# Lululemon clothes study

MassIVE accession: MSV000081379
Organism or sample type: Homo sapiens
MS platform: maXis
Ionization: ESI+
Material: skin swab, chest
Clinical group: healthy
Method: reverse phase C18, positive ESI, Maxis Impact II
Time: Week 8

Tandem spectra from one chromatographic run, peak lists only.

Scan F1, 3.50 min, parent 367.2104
97.0772	0.19
151.0618	0.36
153.0214	0.23
155.1076	0.23
161.0945	0.20
169.0513	0.23
169.1031	0.19
170.2003	0.21
185.0930	0.25
215.1336	0.23
233.1684	0.21
253.1062	0.19
265.1527	0.19
291.1178	0.20
303.1457	0.26
309.1634	0.21
332.6986	0.27
338.1073	0.22
350.2025	0.22
365.1888	0.58
365.2279	0.29
367.2083	1.00

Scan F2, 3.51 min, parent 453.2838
107.0884	0.14
123.0736	0.14
210.1071	0.13
219.0390	0.12
228.0245	0.12
231.1476	0.12
237.1111	0.72
238.1177	0.11
249.1488	0.18
254.0132	0.12
255.0733	0.12
263.0975	0.11
335.0457	0.15
357.1046	0.12
365.0703	0.14
393.1584	0.13
395.2026	0.15
433.2254	0.12
447.6789	0.12
451.2284	0.49
451.2628	0.64
453.2851	1.00

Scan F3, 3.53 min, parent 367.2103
95.0472	0.16
123.0778	0.16
168.1357	0.21
203.1367	0.19
231.0564	0.17
234.1239	0.19
242.0051	0.19
247.1157	0.18
254.1747	0.18
261.0307	0.21
267.1616	0.18
279.1133	0.17
303.1210	0.19
333.2033	0.22
350.2207	0.17
351.1851	0.19
353.7065	0.17
357.1029	0.21
365.1389	0.30
365.1946	0.26
365.2348	0.22
367.2081	1.00

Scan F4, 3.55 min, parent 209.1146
83.0875	0.16
91.0536	0.14
99.0630	0.17
99.0828	0.13
107.0758	0.16
107.0902	0.21
121.0974	0.10
127.0771	0.26
133.0991	0.14
135.1166	0.13
137.0961	0.10
149.0633	0.17
150.1011	0.11
153.0920	0.28
164.0854	0.10
165.1279	0.11
179.0574	0.10
182.0947	0.13
190.0620	0.16
191.1424	0.15
193.0857	0.11
209.1142	1.00

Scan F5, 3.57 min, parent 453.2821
163.0773	0.13
193.0609	0.11
199.0841	0.15
201.1207	0.11
219.1035	0.12
232.0624	0.12
246.0838	0.14
253.1122	0.14
254.1143	0.14
277.0609	0.11
279.1299	0.12
282.1357	0.11
285.1039	0.11
292.1648	0.11
337.1590	0.12
367.0549	0.12
387.1747	0.11
435.2409	0.15
451.1924	0.24
451.2338	0.52
451.2671	0.70
453.2804	1.00

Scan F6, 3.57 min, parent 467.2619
101.0650	0.16
151.1105	0.15
170.0753	0.15
179.0628	0.20
179.1064	0.18
207.0753	0.21
209.1121	0.20
231.0533	0.15
249.1515	0.15
265.1353	0.21
309.1244	0.24
339.1622	0.20
389.1954	0.16
393.2249	0.18
418.0943	0.20
424.2287	0.15
431.2582	0.18
449.2534	0.19
451.2416	0.19
465.2014	0.31
465.2450	0.38
467.2635	1.00

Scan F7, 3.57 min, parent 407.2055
107.0738	0.21
137.1381	0.21
187.1275	0.18
213.1071	0.23
215.9051	0.19
221.1540	0.22
234.0751	0.18
251.1180	0.21
262.1353	0.20
266.1292	0.25
278.1393	0.24
279.1665	0.19
298.1796	0.21
306.9643	0.20
333.1886	0.19
359.0674	0.19
372.2199	0.28
387.1808	0.29
389.1971	0.25
395.3128	0.20
405.1876	0.58
407.2028	1.00

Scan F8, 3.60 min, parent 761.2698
123.0382	0.10
125.0989	0.10
167.0685	0.14
181.0493	1.00
182.0490	0.12
199.0590	0.16
229.1053	0.10
259.0608	0.09
283.1779	0.11
301.1807	0.09
325.0947	0.12
343.1021	0.23
344.0933	0.10
345.1227	0.11
349.1597	0.10
383.1675	0.12
384.1539	0.10
401.1562	0.12
456.7073	0.10
637.3558	0.09
677.3974	0.09
690.8673	0.14

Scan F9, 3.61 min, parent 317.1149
97.0263	0.22
98.9265	0.22
98.9760	0.28
99.0480	0.22
107.0489	0.44
108.0550	0.23
121.0692	0.29
124.9898	0.23
133.0646	0.24
147.0797	0.22
160.9959	0.23
185.0344	0.32
189.1174	0.36
201.0085	0.33
207.0184	0.24
219.0219	0.32
249.0797	0.23
260.0964	0.45
265.1495	0.27
277.1543	0.24
299.1497	0.32
317.1164	1.00

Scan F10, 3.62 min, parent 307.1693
113.0614	0.30
125.0967	0.30
132.0511	0.30
133.0669	0.44
137.0964	0.29
173.0928	0.47
175.1329	0.29
187.1097	0.34
188.1263	0.27
199.1069	0.27
205.0432	0.33
209.0117	0.44
213.0910	0.28
219.0862	0.36
233.0712	0.34
246.0716	0.28
250.1085	0.33
260.0892	0.40
266.1168	0.29
287.1728	0.29
289.1403	0.43
307.1725	1.00

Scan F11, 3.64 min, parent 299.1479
99.0432	0.17
101.0593	0.18
133.0646	0.18
160.9986	0.17
167.1124	0.15
168.0612	0.16
186.0970	0.17
189.1302	0.15
199.0648	0.17
211.0800	0.15
213.1082	0.18
223.0749	0.17
226.0981	0.17
253.1223	0.20
258.0507	0.17
263.1720	0.21
282.1570	0.16
286.0469	0.19
291.1282	0.17
297.1477	0.15
297.1716	0.18
299.1459	1.00

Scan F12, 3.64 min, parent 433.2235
76.0410	0.52
131.0495	0.72
147.0769	0.59
165.0925	0.55
173.0625	0.83
189.1466	0.55
205.1089	0.64
217.0916	0.53
223.0874	0.53
235.1050	0.56
239.1331	0.56
250.1402	0.61
261.0634	0.58
275.0664	0.66
289.0219	0.66
291.0603	0.55
349.1891	0.56
350.1730	1.00
362.1720	0.89
363.1796	0.75
430.7437	0.59
431.2517	0.92

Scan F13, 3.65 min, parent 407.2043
97.0656	0.09
99.0454	0.11
127.0376	0.09
178.0254	0.10
181.0487	0.09
183.0775	0.11
197.0777	0.11
207.1102	0.09
227.1294	0.19
234.1610	0.11
239.0838	0.10
251.1261	0.23
252.1276	0.14
257.0408	0.10
278.1732	0.09
305.1186	0.10
349.1564	0.09
389.2592	0.10
391.1961	0.26
405.1837	0.16
405.2153	0.10
407.2045	1.00

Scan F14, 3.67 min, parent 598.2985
104.1049	0.05
121.0649	0.06
173.0652	0.06
181.0461	0.05
182.1572	0.05
184.0732	1.00
207.1058	0.07
233.0806	0.06
233.1110	0.05
266.0976	0.06
299.0581	0.06
339.2072	0.05
355.1696	0.06
407.2377	0.06
417.1432	0.05
459.5299	0.06
481.2671	0.07
547.2961	0.06
595.3078	0.09
596.2787	0.06
596.3605	0.13
598.2991	0.56

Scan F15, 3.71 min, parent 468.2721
93.0598	0.63
93.0732	0.61
110.0741	0.61
121.1017	0.57
158.0726	0.57
165.0894	0.63
189.1103	0.67
190.0481	0.59
191.0350	0.63
205.1652	0.59
225.0749	1.00
239.1199	0.59
249.1622	0.65
284.1091	0.59
323.1879	0.69
334.1741	0.73
341.1268	0.61
379.2217	0.71
383.1526	0.59
384.2448	0.67
452.2145	0.65
461.9987	0.69

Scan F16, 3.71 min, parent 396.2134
107.0860	0.35
151.0394	0.27
167.1402	0.40
169.0871	0.31
183.0983	0.27
209.0830	0.33
217.1415	0.30
218.1215	0.32
224.1759	0.38
231.0954	0.27
245.1377	0.28
250.1613	0.35
253.1404	0.27
264.1690	1.00
289.2173	0.35
293.1320	0.30
295.0445	0.39
327.3434	0.43
330.6594	0.31
377.2542	0.35
379.2130	0.31
394.2232	0.60

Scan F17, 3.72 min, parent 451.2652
86.0967	0.17
151.0736	0.18
155.0873	0.19
171.0947	0.17
187.0946	0.20
212.1001	0.23
213.0816	0.17
249.1010	0.19
251.1307	0.18
262.0544	0.19
279.1267	0.19
296.1058	0.18
296.2121	0.17
297.0318	0.17
304.2380	0.18
309.1275	0.22
334.2068	0.17
335.1468	0.21
347.2821	0.17
393.2126	0.29
449.2501	0.67
451.2637	1.00

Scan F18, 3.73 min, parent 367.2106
99.0810	0.14
100.0487	0.11
111.0775	0.14
139.0901	0.13
145.0997	0.13
153.0434	0.11
182.0762	0.12
194.1196	0.12
195.0987	1.00
196.1113	0.15
205.1228	0.13
207.0870	0.12
209.1247	0.12
219.1008	0.11
240.1686	0.17
255.1283	0.17
258.0760	0.13
306.1383	0.12
324.1381	0.13
348.1110	0.13
365.1977	0.22
367.2059	0.96

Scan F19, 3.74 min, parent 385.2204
113.0443	0.33
121.0691	0.30
132.9588	0.27
165.1256	0.45
180.1091	0.31
181.0507	0.30
186.0994	0.32
195.0679	0.30
203.1056	0.28
223.1162	0.73
285.1075	0.29
291.1890	0.28
299.1402	0.36
305.1599	0.34
327.2253	0.34
337.1046	0.45
369.1338	0.35
371.2220	0.28
383.1379	0.31
383.2182	0.46
383.2682	0.29
385.2216	1.00

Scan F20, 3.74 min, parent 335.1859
113.0740	0.64
125.0989	0.72
132.1288	0.54
167.1122	0.64
169.0952	0.56
171.1159	0.70
175.1091	0.56
179.0390	0.64
181.1315	0.64
183.0988	0.58
184.0918	0.58
207.0956	0.54
214.0425	0.60
222.0763	1.00
250.1146	0.70
253.0903	0.76
255.1697	0.54
301.1896	0.64
307.1217	0.54
313.1538	0.56
317.1523	0.66
333.1983	0.78

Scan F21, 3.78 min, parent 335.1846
135.0822	0.18
146.0641	0.13
175.1302	0.17
176.0705	0.31
177.0885	0.14
177.9854	0.14
191.0767	0.17
222.0853	0.15
225.0779	0.14
237.1261	0.19
239.0466	0.14
242.1231	0.14
243.0847	0.15
244.0482	0.15
256.1537	0.14
262.1389	0.14
271.1497	0.12
274.2179	0.16
289.6890	0.12
290.1739	0.16
299.1781	0.17
335.1846	1.00

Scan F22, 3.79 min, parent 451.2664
155.1373	0.21
177.1256	0.19
189.1134	0.19
191.1070	0.21
199.1292	0.21
236.9544	0.21
237.1077	0.24
239.0876	0.21
277.2005	0.22
280.1893	0.21
291.1619	0.23
311.1449	0.21
325.0998	0.25
335.1852	0.23
392.1521	0.25
397.1606	0.21
407.2048	0.24
417.1995	0.24
431.2201	0.28
440.1222	0.20
449.2549	0.62
451.2643	1.00

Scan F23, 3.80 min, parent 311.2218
93.0735	0.18
95.0843	0.20
119.0834	0.18
123.0793	0.20
125.0955	0.40
126.0988	0.23
133.1029	0.19
152.0548	0.20
168.1385	0.20
171.1134	0.20
189.1287	0.26
208.0684	0.20
211.1687	0.30
217.1597	0.19
251.1584	0.19
292.2039	0.22
293.1478	0.19
293.1840	0.23
293.2156	1.00
304.1486	0.19
309.2126	0.24
309.2241	0.19

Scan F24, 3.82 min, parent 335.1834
130.0609	0.08
135.0800	0.10
141.0915	0.10
146.0979	0.10
152.0794	0.10
169.0773	0.08
176.0751	0.09
176.1206	0.09
183.1044	0.09
205.1145	0.10
207.1388	0.11
220.1104	0.09
222.0747	0.16
228.1239	0.08
255.1605	0.08
261.0441	0.08
301.0778	0.08
301.1762	0.10
302.0754	0.08
329.1016	0.09
333.1700	0.12
335.1816	1.00

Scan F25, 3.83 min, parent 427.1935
99.0494	0.14
138.0916	0.16
155.1077	0.16
173.0912	0.14
180.0826	0.15
184.1082	0.13
189.1274	0.14
197.0831	0.15
198.0854	0.27
199.0226	0.13
219.0627	0.17
227.1248	0.22
227.1607	0.14
228.0818	0.13
247.1726	0.14
355.2332	0.14
357.1350	0.14
375.2159	0.14
391.2514	0.16
411.1986	0.19
425.2483	0.20
427.1962	1.00

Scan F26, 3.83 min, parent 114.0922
95.0882	0.16
114.0918	1.00

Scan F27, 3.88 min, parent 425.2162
95.0495	0.15
99.0436	0.18
125.0613	0.15
131.0874	0.14
135.0663	0.15
151.0377	0.14
163.1105	0.16
189.1060	0.13
209.0792	0.30
211.0931	0.22
223.0930	0.13
225.1132	0.36
235.1039	0.15
237.0807	0.17
239.0903	0.28
251.1589	0.21
293.1642	0.16
379.6852	0.16
406.1255	0.15
423.2066	0.19
423.2336	0.32
425.2137	1.00

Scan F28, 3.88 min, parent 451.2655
97.0990	0.20
99.0792	0.21
109.1032	0.17
123.0473	0.15
169.1397	0.17
189.1105	0.16
194.1173	0.15
213.1139	0.35
214.1188	0.16
225.1081	0.32
231.1214	0.17
233.0814	0.18
244.1235	0.20
251.1634	0.77
265.1416	0.20
352.1776	0.16
392.2226	0.20
433.2650	0.19
449.2179	0.43
449.2485	0.47
449.2844	0.31
451.2672	1.00

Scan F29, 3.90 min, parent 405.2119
97.0657	0.33
168.0795	0.31
187.0956	0.32
189.0936	0.31
189.1113	0.78
199.0940	0.42
203.1544	0.34
217.1100	0.64
223.1020	0.33
227.1303	1.00
241.1424	0.28
244.1017	0.34
245.1401	0.52
267.1416	0.29
300.1683	0.34
355.2225	0.29
373.2288	0.30
385.2219	0.62
387.2009	0.98
388.1761	0.34
403.1754	0.48
403.2260	0.40

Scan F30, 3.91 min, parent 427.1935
113.0679	0.13
125.1028	0.13
133.1000	0.16
141.1485	0.15
156.0792	0.13
161.0847	0.13
162.0644	0.15
163.1106	0.16
165.0697	0.17
165.1056	0.13
168.0743	0.16
205.1177	0.28
209.0812	0.23
262.0429	0.13
303.0666	0.13
313.6765	0.15
351.2140	0.18
407.3144	0.14
409.2640	0.21
425.1717	0.14
425.2150	1.00
427.1964	0.45

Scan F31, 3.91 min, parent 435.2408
117.0754	0.21
131.0623	0.37
181.0903	0.25
188.0775	0.22
211.1307	0.22
226.1344	0.23
229.1541	0.21
234.0834	0.29
243.1008	0.21
249.0425	0.27
261.1571	0.25
262.1396	0.23
275.1481	0.32
290.0627	0.25
327.1829	0.28
377.1207	0.28
416.2899	0.34
417.2541	0.26
433.2096	0.26
433.2215	0.23
433.2468	0.30
435.2350	1.00

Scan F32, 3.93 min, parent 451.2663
93.0715	0.40
97.1007	0.23
115.0788	0.23
115.1053	0.23
125.0988	0.44
194.0834	0.30
213.1401	0.23
251.1617	0.37
295.1544	0.32
337.0056	0.30
337.1592	0.26
359.2601	0.24
368.1968	0.27
370.1980	0.24
392.1281	0.27
408.1575	0.25
431.2281	0.42
433.2553	0.39
435.2390	0.31
449.2107	0.54
449.2524	0.38
451.2692	1.00

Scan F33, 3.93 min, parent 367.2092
95.0880	0.18
133.1044	0.20
159.0785	0.20
186.0993	0.19
199.9758	0.18
241.1894	0.18
291.1616	0.18
293.1291	0.18
304.1587	0.18
319.1342	0.19
329.2455	0.20
331.1816	0.18
333.1852	0.18
347.2345	0.20
349.1866	0.20
349.2464	0.19
350.1984	0.23
352.2664	0.18
360.6959	0.18
365.1004	0.18
365.2008	0.31
367.2086	1.00

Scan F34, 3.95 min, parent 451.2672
166.0351	0.25
167.1043	0.27
175.0799	0.31
186.1535	0.25
189.1105	0.25
191.1019	0.46
225.1069	0.24
250.1144	0.25
266.1316	0.26
267.1593	0.27
303.0793	0.23
335.1859	0.34
347.6686	0.25
393.2308	0.26
404.2800	0.26
406.3026	0.34
419.2026	0.25
431.2283	0.26
436.2572	0.28
448.2660	0.25
449.2455	0.76
451.2643	1.00

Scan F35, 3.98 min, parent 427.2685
111.0419	0.18
165.0874	0.16
167.0841	0.16
173.1332	0.16
229.1296	0.17
229.9745	0.20
265.1465	0.17
273.1277	0.15
335.1189	0.20
351.2023	0.18
360.9993	0.16
373.2063	0.22
391.3209	0.17
395.1225	0.19
402.1296	0.16
407.0928	0.18
409.2674	0.17
424.2914	0.16
425.2091	0.16
425.2584	0.33
425.2857	0.19
427.2673	1.00

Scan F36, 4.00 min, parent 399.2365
93.0563	0.24
114.0951	0.24
127.1118	0.47
137.0616	0.20
151.1110	0.26
163.0748	0.23
163.1109	0.20
166.0972	0.20
176.1123	0.31
179.0954	0.25
182.0847	0.28
204.1006	0.24
213.1128	0.23
255.0907	0.23
268.1547	0.23
287.1631	0.45
307.0962	0.22
361.1736	0.23
362.2114	0.23
363.2506	0.27
397.2136	0.45
399.2416	1.00

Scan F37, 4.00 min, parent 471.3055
133.0877	0.36
142.0418	0.28
173.0993	0.30
180.0721	0.28
196.0978	0.27
197.1086	0.37
203.1146	0.34
204.1234	0.30
214.0954	0.32
217.1512	0.30
221.0689	0.28
248.1412	0.28
261.0668	0.49
261.1073	0.77
275.1458	0.31
285.1889	0.27
325.2296	0.29
371.2108	0.28
453.2208	0.32
457.2491	0.27
465.2683	0.27
471.3059	1.00

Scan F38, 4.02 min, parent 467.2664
147.1178	0.16
193.1249	0.13
208.1000	0.14
217.0893	0.13
217.1098	0.15
243.0848	0.12
251.1273	0.21
252.1346	0.13
261.1125	0.25
303.1769	0.16
304.1256	0.13
309.0899	0.13
309.1801	0.19
321.2014	0.12
327.1174	0.13
334.6631	0.13
350.8923	0.13
363.6943	0.13
431.2663	0.14
449.2628	0.44
465.2469	0.26
467.2703	1.00

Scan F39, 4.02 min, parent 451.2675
125.0954	0.13
154.1319	0.07
169.1290	0.08
170.1094	0.07
173.1016	0.09
181.1102	0.07
191.1016	0.09
207.0642	0.07
239.0621	0.07
266.0810	0.07
285.1884	0.07
309.1669	0.07
331.1204	0.09
335.1816	0.19
393.2206	0.12
413.2658	0.11
431.2572	0.08
431.2942	0.07
433.2544	0.09
449.1992	0.09
449.2486	0.25
451.2655	1.00

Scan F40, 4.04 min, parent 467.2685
121.0393	0.41
123.0426	0.19
149.0978	0.36
165.9917	0.18
171.1185	0.18
210.0897	0.19
233.1135	0.19
251.1252	0.57
261.1049	0.28
283.1807	0.21
293.1436	0.35
349.1931	0.18
349.6919	0.26
359.1093	0.21
385.1949	0.22
433.2016	0.19
449.2614	0.39
450.2595	0.25
465.1953	0.24
465.2496	0.34
465.2775	0.45
467.2709	1.00

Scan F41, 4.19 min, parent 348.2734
113.0505	0.58
135.0448	0.70
139.1158	0.64
149.1340	0.66
153.0875	0.55
171.0922	0.60
173.1180	0.83
181.1044	0.68
181.1232	0.60
189.1132	0.74
198.1156	1.00
207.1726	0.55
212.1119	0.55
231.2106	0.66
232.1048	0.58
252.1466	0.60
275.1712	0.58
293.2153	0.57
311.2042	0.58
318.1917	0.68
329.1620	0.57
332.1714	0.77

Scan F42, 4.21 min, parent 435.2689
111.0775	0.23
123.0780	0.25
123.1177	0.22
140.1255	0.22
191.1070	0.23
194.1279	0.24
205.1200	0.25
209.0867	0.23
216.1177	0.23
219.0583	0.26
234.1252	0.35
248.1062	0.23
252.0839	0.25
252.1408	0.23
291.1861	0.23
319.1594	0.23
357.2024	0.28
392.2585	0.38
428.2215	0.26
433.2163	0.38
433.2579	0.49
435.2690	1.00

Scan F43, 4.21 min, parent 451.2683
133.1012	0.18
161.0995	0.13
177.1230	0.12
193.1192	0.16
207.0985	0.14
226.1428	0.18
249.1110	0.17
251.0920	0.15
267.1475	0.15
269.0779	0.13
269.1661	0.18
273.1932	0.13
279.0937	0.17
287.1726	0.13
297.1184	0.14
333.1855	0.16
334.1385	0.16
335.1857	0.13
433.2517	0.21
447.9359	0.23
449.2603	0.36
451.2646	1.00

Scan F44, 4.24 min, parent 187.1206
79.0537	0.11
93.0736	0.15
151.0742	0.13
164.9877	0.09
171.0954	0.10
182.0497	0.17
187.1196	1.00

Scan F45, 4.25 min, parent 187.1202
125.0945	0.13
134.9457	0.14
143.0712	0.09
151.0766	0.10
169.0876	0.07
181.9742	0.06
187.1207	1.00

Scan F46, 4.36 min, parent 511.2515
97.0946	0.10
217.0828	0.09
252.0769	0.09
256.0925	0.18
267.1215	0.21
273.1497	0.09
281.0827	0.11
285.1035	0.09
286.2278	0.09
301.1406	0.11
325.1672	0.09
344.1976	0.09
356.1221	0.12
374.1006	0.12
427.7260	0.09
457.3235	0.09
467.2787	0.11
493.2968	0.13
494.2810	0.09
500.7779	0.09
509.2688	0.16
511.2489	1.00

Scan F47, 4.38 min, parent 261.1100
99.0946	0.17
119.0873	0.24
131.0845	0.21
175.0533	0.21
203.0938	0.22
203.1534	0.25
207.1553	0.15
215.0250	0.10
219.1357	0.27
221.0413	0.22
223.0651	0.18
225.1520	0.19
227.1663	0.25
230.1035	0.07
240.1125	0.26
245.0629	0.12
261.1112	1.00

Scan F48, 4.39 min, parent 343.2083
107.1462	0.10
130.0860	0.13
155.0979	0.10
158.1134	0.10
159.0764	0.10
163.0695	0.10
174.0805	0.13
186.1188	0.11
191.1183	0.15
191.1376	0.13
209.1646	0.11
211.1768	0.13
213.0796	0.14
240.2308	0.22
245.1013	0.19
250.1120	0.16
265.0785	0.10
275.1953	0.12
275.2251	0.11
291.1963	0.12
327.0314	0.16
343.2117	1.00

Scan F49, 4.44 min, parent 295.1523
93.0697	0.14
111.0776	0.12
115.1141	0.17
161.0870	0.23
161.1300	0.16
178.0999	0.16
181.0889	0.22
217.0718	0.15
223.0838	0.12
223.1284	0.16
227.1054	0.17
246.0717	0.13
248.0469	0.17
250.2189	0.15
261.1471	0.20
264.1098	0.19
276.1144	0.09
277.1843	0.11
280.1863	0.17
285.0373	0.14
293.1706	0.17
295.1526	1.00

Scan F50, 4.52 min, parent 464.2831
164.0784	0.36
173.1176	0.38
182.0847	0.43
185.0798	0.33
201.1638	0.39
203.1114	0.33
208.1348	0.39
223.0900	0.34
227.1356	1.00
235.0825	0.33
245.1383	0.34
249.1083	0.44
281.0974	0.39
287.0990	0.39
289.1001	0.40
291.1285	0.35
305.1363	0.35
335.1556	0.44
430.2346	0.40
447.2397	0.34
462.2294	0.61
464.2817	0.73

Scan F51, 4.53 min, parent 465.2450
173.1177	0.15
184.0977	0.18
205.1177	0.14
211.0989	0.14
245.1451	0.20
247.0634	0.14
257.1721	0.17
279.1376	0.14
288.1664	0.14
299.2616	0.16
305.1328	0.23
319.1317	0.14
320.1179	0.14
331.1488	0.17
332.1729	0.16
337.2042	0.14
349.1903	0.15
376.2163	0.14
399.1565	0.14
429.1916	0.17
463.2710	0.25
465.2508	1.00

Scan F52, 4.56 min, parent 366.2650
95.0862	0.25
141.0867	0.25
159.0838	0.22
159.1165	0.30
176.1042	0.22
177.0966	0.22
183.1151	0.22
197.1010	0.30
210.1102	0.21
243.1314	0.26
263.0944	0.26
295.1002	0.22
315.1343	0.25
331.1894	0.30
345.3043	0.25
348.2162	0.24
348.2556	0.31
349.2009	0.25
350.1542	0.31
356.6721	0.25
364.2225	0.29
366.2651	1.00

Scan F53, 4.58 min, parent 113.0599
113.0591	1.00
113.0972	0.04

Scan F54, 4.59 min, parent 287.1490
111.0816	0.12
113.0601	1.00
114.0617	0.11
132.0532	0.10
149.1342	0.08
170.1585	0.07
179.1401	0.08
189.1134	0.12
221.0742	0.09
237.1442	0.07
251.1675	0.08
251.2022	0.12
263.0746	0.12
270.2484	0.07
271.1068	0.09
277.1140	0.16

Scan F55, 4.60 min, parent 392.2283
113.0600	1.00
114.0644	0.11
125.0971	0.02
139.0525	0.02
149.0248	0.03
193.1578	0.03
218.1731	0.02
245.1367	0.03
286.1339	0.02
375.2090	0.04
392.2275	0.17

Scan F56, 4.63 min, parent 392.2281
113.0603	1.00
114.0631	0.12
127.0716	0.06
130.0544	0.07
148.1199	0.06
149.1324	0.06
175.1176	0.06
177.1368	0.08
193.1171	0.06
208.1264	0.06
224.1295	0.07
248.1603	0.06
275.1396	0.07
277.2113	0.07
295.2411	0.06
333.1938	0.06
373.2616	0.07
374.1913	0.09
376.2088	0.06
382.1905	0.07
390.1761	0.08
392.2305	0.17

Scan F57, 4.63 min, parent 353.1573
93.0737	0.80
108.0843	0.75
130.0794	0.60
151.0745	0.62
167.1140	0.83
177.1977	0.75
180.0723	0.85
181.1053	0.70
182.0768	0.95
193.0866	0.65
219.0927	0.68
249.1432	0.70
250.1186	0.62
274.2253	0.95
276.1977	0.65
288.1970	0.60
295.1864	0.83
305.1749	0.70
335.2471	0.68
337.1971	1.00
337.2415	0.65
342.1741	0.78

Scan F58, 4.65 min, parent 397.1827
82.0655	0.35
109.0513	0.26
114.0634	0.26
124.0857	0.33
125.0985	0.26
203.0411	0.30
211.1321	0.27
214.2064	0.29
237.1207	0.26
245.0736	0.28
251.1528	0.30
277.1915	0.28
303.2368	0.28
331.1178	0.25
333.2447	0.25
350.2132	0.43
366.7019	0.31
379.2511	0.29
381.2432	0.26
386.2171	0.26
390.7310	0.28
397.1823	1.00

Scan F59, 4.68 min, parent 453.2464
112.0684	0.08
124.0433	0.10
137.0966	0.08
167.0688	0.08
183.0964	0.08
209.1226	0.10
210.1190	0.08
211.0799	0.08
223.0967	0.09
225.1075	0.09
245.1337	0.09
255.1066	0.08
265.1453	0.12
267.1203	0.12
321.1518	0.10
344.2286	0.08
357.1729	0.08
358.1408	0.10
365.0594	0.08
448.8517	0.08
451.2725	0.34
453.2474	1.00

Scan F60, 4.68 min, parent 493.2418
109.0975	0.13
125.0991	0.13
139.0505	0.14
187.1036	0.11
227.1085	0.14
245.1321	0.11
249.1113	0.26
250.1098	0.15
261.1220	0.10
267.1199	0.12
280.2365	0.11
291.1556	0.11
301.0934	0.11
303.1461	0.11
303.1808	0.11
305.2371	0.11
334.1682	0.11
418.2666	0.12
455.2984	0.10
491.2611	0.20
491.3427	0.11
493.2438	1.00

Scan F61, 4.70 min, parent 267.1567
100.0847	0.31
151.0522	0.29
153.0855	0.14
153.1299	0.09
172.1127	0.15
173.1017	0.16
175.0803	0.14
189.1685	0.11
206.1569	0.08
218.0765	0.18
221.1546	0.09
223.1046	0.14
235.0914	0.14
249.1467	0.10
249.1930	0.13
250.1906	0.20
263.0719	0.14
267.1551	1.00

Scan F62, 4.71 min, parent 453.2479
99.0375	0.37
123.0317	0.33
127.0713	0.36
137.0312	0.40
149.1418	0.37
161.0845	0.40
175.1225	0.35
181.1237	0.37
213.0504	0.37
235.1335	0.38
245.1261	0.41
246.0686	0.45
268.1219	0.33
304.6665	0.50
307.2128	0.33
384.2267	0.33
392.1880	0.33
432.1666	0.36
437.1864	0.36
439.2166	0.33
451.2798	0.56
453.2467	1.00

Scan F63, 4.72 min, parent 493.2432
101.0332	0.08
123.1200	0.09
154.0949	0.08
155.0977	0.10
191.1440	0.13
197.0552	0.10
206.1510	0.10
223.0985	0.08
249.0935	0.08
269.1172	0.08
279.2202	0.08
335.1806	0.08
439.3456	0.08
442.1845	0.08
455.2622	0.07
475.2737	0.08
477.2425	0.07
477.3005	0.09
491.2284	0.10
491.2651	0.09
491.2783	0.09
493.2393	1.00
